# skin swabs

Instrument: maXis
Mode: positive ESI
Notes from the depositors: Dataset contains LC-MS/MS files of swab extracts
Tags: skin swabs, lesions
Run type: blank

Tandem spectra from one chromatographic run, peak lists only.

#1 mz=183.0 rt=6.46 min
Product m/z,Relative intensity
88.9,16
89.0,14
97.0,12
98.0,34
109.0,8
124.0,13
139.0,11
141.9,10
142.0,100
160.0,17
183.0,15
183.1,18

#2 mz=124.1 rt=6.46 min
Product m/z,Relative intensity
122.0,43
124.0,30
124.0,76
124.1,100

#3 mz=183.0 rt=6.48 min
Product m/z,Relative intensity
98.0,18
116.0,15
139.0,18
142.0,100
144.0,28
160.0,45
161.0,20
183.0,35

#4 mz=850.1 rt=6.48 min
Product m/z,Relative intensity
177.0,22
230.9,19
287.1,15
299.9,31
329.0,17
340.1,15
383.0,13
503.0,13
562.1,21
578.6,14
593.7,16
676.0,14
678.0,12
807.9,12
808.0,100
808.2,12
809.0,26
850.1,43

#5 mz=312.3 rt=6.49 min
Product m/z,Relative intensity
85.1,15
128.0,9
134.8,4
197.2,14
274.9,12
310.3,19
312.4,100

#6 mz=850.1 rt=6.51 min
Product m/z,Relative intensity
261.0,13
299.9,14
337.2,17
349.8,17
379.0,14
544.0,21
650.8,11
655.9,11
675.2,12
683.0,17
689.2,13
726.8,12
783.5,12
808.0,100
808.2,11
809.0,47
850.0,52
850.1,12

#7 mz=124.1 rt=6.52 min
Product m/z,Relative intensity
81.9,14
124.0,35
124.1,100

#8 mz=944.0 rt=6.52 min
Product m/z,Relative intensity
228.1,15
247.2,21
264.1,12
322.7,16
390.3,13
407.8,14
466.7,14
474.9,12
569.0,11
646.8,13
659.0,18
691.0,12
720.3,16
754.8,19
791.7,11
906.0,11
942.0,12
944.0,100

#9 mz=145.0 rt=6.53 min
Product m/z,Relative intensity
85.0,4
104.0,18
119.1,1
122.0,52
122.0,9
122.0,9
122.1,1
124.0,4
132.0,25
140.9,4
145.0,100
145.0,3
145.2,2

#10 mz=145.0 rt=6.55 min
Product m/z,Relative intensity
104.0,11
122.0,58
132.0,17
132.0,1
132.3,2
145.0,100
145.0,7
145.1,4

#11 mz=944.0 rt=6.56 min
Product m/z,Relative intensity
200.9,9
228.1,26
426.2,44
442.9,15
446.7,7
540.6,25
555.9,11
657.5,16
687.7,26
710.6,13
728.5,8
769.6,15
782.1,29
799.6,20
855.8,16
922.0,17
943.8,17
944.0,100

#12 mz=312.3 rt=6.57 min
Product m/z,Relative intensity
183.0,20
217.0,11
239.1,15
247.0,2
254.9,15
288.9,4
310.3,10
310.3,8
311.9,13
312.4,100

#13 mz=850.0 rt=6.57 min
Product m/z,Relative intensity
117.0,21
307.0,12
339.9,26
356.7,12
370.8,21
419.0,14
437.3,14
498.6,14
530.6,12
562.0,13
564.0,13
762.4,14
798.2,15
808.0,100
809.0,39
814.8,16
840.8,12
850.0,13

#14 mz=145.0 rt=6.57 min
Product m/z,Relative intensity
104.0,20
104.0,3
105.0,7
122.0,70
132.0,80
133.0,10
145.0,100
145.0,3
145.0,6

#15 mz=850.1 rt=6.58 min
Product m/z,Relative intensity
248.9,22
265.0,27
311.3,18
324.8,19
351.9,19
412.9,21
472.0,20
473.9,19
524.0,22
584.0,23
615.7,29
632.8,24
656.0,25
703.6,29
808.0,100
809.0,22
809.0,18
850.0,43

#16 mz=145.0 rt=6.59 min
Product m/z,Relative intensity
104.0,8
104.0,3
118.0,3
122.0,49
122.0,1
123.0,4
123.6,2
124.0,2
129.2,1
132.0,30
145.0,100

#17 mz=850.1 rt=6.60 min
Product m/z,Relative intensity
253.0,11
359.9,8
376.7,7
472.0,10
544.0,7
594.8,6
605.0,12
716.6,8
742.4,7
767.3,8
802.4,8
808.0,100
809.0,16
810.0,5
811.0,4
815.7,9
850.0,18
850.1,13

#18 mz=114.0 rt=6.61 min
Product m/z,Relative intensity
90.9,21
114.0,100

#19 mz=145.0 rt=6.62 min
Product m/z,Relative intensity
104.0,8
118.0,2
122.0,51
123.0,6
132.0,27
132.4,1
133.0,2
134.0,2
143.0,3
145.0,100
145.0,3

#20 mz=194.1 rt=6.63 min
Product m/z,Relative intensity
108.0,20
135.0,18
174.1,5
193.7,9
193.8,6
194.1,100

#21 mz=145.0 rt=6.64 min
Product m/z,Relative intensity
85.0,4
98.9,3
104.0,17
105.0,3
105.4,2
122.0,34
123.0,3
124.0,5
126.0,2
132.0,20
145.0,100
145.1,1

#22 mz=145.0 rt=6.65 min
Product m/z,Relative intensity
98.1,1
104.0,29
122.0,64
132.0,38
133.0,3
134.0,4
145.0,100
145.1,4
145.2,7

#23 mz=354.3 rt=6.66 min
Product m/z,Relative intensity
97.1,12
119.0,10
129.1,11
153.1,13
211.1,8
228.1,11
228.1,25
270.8,13
285.3,12
295.3,9
295.3,14
329.3,11
331.3,53
331.4,2
349.3,13
349.3,14
350.3,10
354.3,100

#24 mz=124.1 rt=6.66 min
Product m/z,Relative intensity
98.9,31
124.0,18
124.1,100

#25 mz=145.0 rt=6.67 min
Product m/z,Relative intensity
85.0,2
102.1,4
104.0,20
105.0,2
106.0,3
122.0,67
124.0,6
132.0,34
133.0,1
134.0,6
145.0,100
145.0,3
145.0,2

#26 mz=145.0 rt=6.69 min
Product m/z,Relative intensity
102.0,6
102.1,6
104.0,38
106.0,9
122.0,47
122.3,3
123.0,3
131.9,8
132.0,44
144.8,6
145.0,100
145.3,2

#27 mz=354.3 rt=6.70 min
Product m/z,Relative intensity
77.0,15
99.1,34
115.1,14
137.1,16
141.2,16
142.0,17
153.2,21
185.1,15
206.1,15
225.0,15
228.1,15
229.0,15
313.3,33
331.3,58
332.3,49
336.3,20
354.3,19
354.3,100

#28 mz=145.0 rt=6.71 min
Product m/z,Relative intensity
99.0,1
104.0,10
122.0,68
124.0,6
127.0,4
132.0,37
133.0,4
145.0,100
145.0,5
145.1,2
145.1,4

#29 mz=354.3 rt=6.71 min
Product m/z,Relative intensity
75.0,13
113.1,19
131.1,13
147.1,13
161.1,8
163.1,11
206.8,13
228.1,37
249.0,14
276.9,5
290.3,11
295.3,18
313.3,29
331.3,40
332.3,6
332.3,13
354.3,100
354.4,12

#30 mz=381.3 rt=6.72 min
Product m/z,Relative intensity
99.1,11
198.9,13
201.9,4
225.9,8
235.2,10
237.9,14
266.8,3
294.9,5
322.3,15
341.0,4
357.2,9
359.8,9
363.3,12
379.3,13
381.3,100

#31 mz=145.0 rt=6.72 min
Product m/z,Relative intensity
99.0,4
104.0,14
106.0,4
122.0,66
122.1,3
122.7,2
126.5,1
132.0,33
133.0,7
135.4,3
145.0,100
145.1,2
145.2,1

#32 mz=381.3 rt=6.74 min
Product m/z,Relative intensity
182.1,26
253.2,30
286.8,20
323.2,30
335.1,4
345.3,23
363.3,31
379.3,21
381.3,50
381.3,100

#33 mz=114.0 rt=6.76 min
Product m/z,Relative intensity
81.8,18
100.9,29
113.9,32
114.0,100
114.1,32

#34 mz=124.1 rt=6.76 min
Product m/z,Relative intensity
115.0,11
124.1,100

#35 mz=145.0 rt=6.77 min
Product m/z,Relative intensity
104.0,10
110.0,2
110.6,2
118.0,3
120.0,5
122.0,40
132.0,28
133.6,1
145.0,100

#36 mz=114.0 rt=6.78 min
Product m/z,Relative intensity
90.9,18
114.0,100
114.1,22

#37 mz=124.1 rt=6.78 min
Product m/z,Relative intensity
110.8,5
114.0,6
116.0,32
123.8,16
124.0,15
124.1,100
124.2,13

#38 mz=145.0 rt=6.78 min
Product m/z,Relative intensity
104.0,23
122.0,70
123.0,3
123.2,2
124.0,5
132.0,32
133.0,6
145.0,100

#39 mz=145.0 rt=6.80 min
Product m/z,Relative intensity
104.0,13
104.0,3
104.9,1
120.0,3
122.0,57
124.0,2
127.7,2
132.0,45
134.0,5
145.0,100

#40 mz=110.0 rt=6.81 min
Product m/z,Relative intensity
78.0,7
86.5,8
87.0,20
89.5,20
90.5,8
96.0,6
98.5,100
98.7,1
99.5,7
107.0,8
107.5,6
110.0,54
110.1,7

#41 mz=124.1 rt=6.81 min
Product m/z,Relative intensity
101.4,4
124.0,35
124.0,30
124.1,100

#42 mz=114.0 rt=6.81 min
Product m/z,Relative intensity
114.0,100
114.0,21

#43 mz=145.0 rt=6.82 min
Product m/z,Relative intensity
104.0,7
104.0,3
122.0,54
122.0,6
128.0,5
132.0,51
145.0,100

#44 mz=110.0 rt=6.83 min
Product m/z,Relative intensity
78.0,23
78.5,2
87.0,12
89.0,4
89.5,51
90.0,10
97.1,4
98.5,100
98.9,1
99.0,7
99.5,21
107.5,6
110.0,74
110.1,4

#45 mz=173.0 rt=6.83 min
Product m/z,Relative intensity
90.9,16
127.0,31
131.9,100
149.9,14
151.9,19
168.6,5

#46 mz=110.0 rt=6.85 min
Product m/z,Relative intensity
78.0,8
86.0,8
86.5,7
87.0,32
88.5,8
89.5,76
90.0,7
90.5,6
94.2,7
95.5,9
97.5,14
98.5,100
99.0,8
99.5,27
108.5,9
110.0,90
110.1,7
110.1,5

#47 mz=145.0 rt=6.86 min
Product m/z,Relative intensity
74.9,2
97.5,2
104.0,16
122.0,38
122.0,2
122.1,1
132.0,27
132.1,1
134.0,1
145.0,2
145.0,100

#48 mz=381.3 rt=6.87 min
Product m/z,Relative intensity
110.1,9
196.9,6
221.9,13
225.1,15
249.8,9
326.7,15
343.3,13
356.8,24
381.3,100

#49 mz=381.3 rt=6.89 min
Product m/z,Relative intensity
131.9,4
147.6,4
287.2,23
320.8,11
321.3,11
331.2,13
363.2,5
363.3,23
379.0,11
381.3,100

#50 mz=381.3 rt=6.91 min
Product m/z,Relative intensity
219.1,17
240.7,4
331.1,16
370.8,15
381.2,11
381.3,100

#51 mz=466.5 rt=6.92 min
Product m/z,Relative intensity
173.0,5
207.0,8
216.0,14
257.1,9
346.9,8
347.1,6
384.7,7
410.4,2
422.2,7
452.8,3
466.2,10
466.5,100

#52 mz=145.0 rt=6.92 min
Product m/z,Relative intensity
104.0,12
104.9,1
106.0,4
114.9,2
122.0,60
124.0,2
126.0,2
132.0,39
133.0,3
133.1,1
140.1,3
145.0,100
145.0,3

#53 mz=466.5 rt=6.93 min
Product m/z,Relative intensity
207.0,17
236.1,9
267.1,15
339.1,15
342.9,11
409.3,5
426.3,13
429.1,16
447.0,11
447.2,16
464.5,21
466.5,100
466.8,23

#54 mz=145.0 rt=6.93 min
Product m/z,Relative intensity
104.0,16
118.0,2
122.0,68
123.0,2
132.0,23
141.0,2
145.0,100
145.1,1
145.1,1

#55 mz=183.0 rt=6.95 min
Product m/z,Relative intensity
98.0,40
99.0,19
99.6,12
114.0,11
114.9,24
131.0,36
132.0,23
141.0,15
141.1,27
142.0,96
143.0,23
154.0,13
155.0,14
160.0,73
165.1,14
169.0,23
170.0,16
183.0,100

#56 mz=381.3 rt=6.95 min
Product m/z,Relative intensity
198.9,11
210.8,13
270.9,8
381.3,100

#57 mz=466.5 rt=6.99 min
Product m/z,Relative intensity
171.1,18
214.3,12
223.1,9
228.4,4
278.9,12
314.2,5
338.0,8
347.9,9
353.3,20
408.4,9
413.8,13
415.0,7
424.0,16
430.0,11
443.2,25
466.4,7
466.5,100
466.8,5

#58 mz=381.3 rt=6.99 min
Product m/z,Relative intensity
145.0,19
157.7,4
198.4,4
271.1,4
297.5,5
320.2,12
323.2,21
341.2,8
363.3,10
366.3,15
366.3,16
381.2,13
381.3,100

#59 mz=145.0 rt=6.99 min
Product m/z,Relative intensity
104.0,16
120.0,2
122.0,67
123.0,2
132.0,28
145.0,100
145.0,2

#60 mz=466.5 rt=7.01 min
Product m/z,Relative intensity
153.1,9
175.1,12
179.8,2
209.1,2
214.3,12
223.0,18
247.8,15
251.8,2
270.3,7
299.1,7
413.8,5
424.2,11
447.8,8
452.1,9
466.5,100

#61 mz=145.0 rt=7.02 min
Product m/z,Relative intensity
104.0,19
104.0,2
118.0,2
122.0,65
123.0,4
124.0,2
132.0,33
133.0,3
134.0,1
145.0,100

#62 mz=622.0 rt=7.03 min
Product m/z,Relative intensity
187.0,4
204.0,4
224.9,3
229.9,4
240.0,4
249.0,4
267.9,6
269.9,4
289.9,5
372.0,4
399.0,4
414.0,3
416.0,6
453.1,4
456.0,4
540.0,12
558.0,5
622.0,100

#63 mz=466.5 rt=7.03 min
Product m/z,Relative intensity
266.9,8
392.7,7
403.2,5
404.0,5
412.4,6
432.8,6
443.9,8
466.5,100

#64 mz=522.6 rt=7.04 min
Product m/z,Relative intensity
86.4,2
149.9,8
200.0,10
295.3,12
396.0,6
407.0,10
442.4,7
443.1,6
471.7,7
508.0,5
520.6,7
522.6,100

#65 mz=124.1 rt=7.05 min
Product m/z,Relative intensity
106.0,29
124.0,19
124.0,10
124.1,100

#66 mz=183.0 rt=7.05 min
Product m/z,Relative intensity
81.1,5
96.1,6
98.0,39
128.0,24
141.0,24
142.0,100
145.0,19
158.0,23
160.0,48
183.0,28

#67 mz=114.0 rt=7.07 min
Product m/z,Relative intensity
114.0,100
114.1,25

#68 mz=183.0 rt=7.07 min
Product m/z,Relative intensity
98.0,14
114.0,10
138.0,2
139.0,14
139.0,10
141.0,13
142.0,100
143.0,7
143.0,9
157.0,12
160.0,9
161.0,8
183.0,22
183.1,10
183.1,5

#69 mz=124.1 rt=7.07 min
Product m/z,Relative intensity
84.5,16
105.9,9
116.0,7
124.0,6
124.0,10
124.0,26
124.1,100

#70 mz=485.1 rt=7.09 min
Product m/z,Relative intensity
101.0,11
133.1,7
138.9,7
151.9,3
223.1,9
245.1,7
282.1,8
285.0,8
313.9,4
372.1,7
482.9,1
483.6,6
485.1,100

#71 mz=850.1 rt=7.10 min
Product m/z,Relative intensity
264.0,24
320.9,19
326.7,15
367.0,19
415.3,19
431.9,21
452.0,17
657.0,16
660.7,22
662.6,15
676.0,20
717.0,14
808.0,100
809.0,26
809.2,14
810.0,16
850.0,17
850.2,31

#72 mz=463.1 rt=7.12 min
Product m/z,Relative intensity
166.9,16
207.0,54
223.1,100
225.0,35
261.5,14
265.0,16
266.1,17
281.0,22
283.0,18
297.1,48
298.1,18
299.1,21
299.1,24
300.1,13
322.1,18
329.2,13
355.1,18
371.1,33

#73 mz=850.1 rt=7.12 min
Product m/z,Relative intensity
237.0,15
283.1,16
299.9,16
311.8,20
356.9,19
369.0,16
384.3,18
452.0,17
544.0,22
656.0,16
676.0,27
676.0,23
677.0,23
805.8,15
808.0,100
808.1,42
809.3,22
850.0,47

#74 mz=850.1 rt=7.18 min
Product m/z,Relative intensity
312.8,17
313.0,14
431.9,31
454.9,19
482.0,11
541.3,20
544.0,24
545.0,18
556.9,27
590.5,22
628.6,12
652.0,19
711.0,23
808.0,100
809.0,50
812.8,12
846.0,19
850.1,51
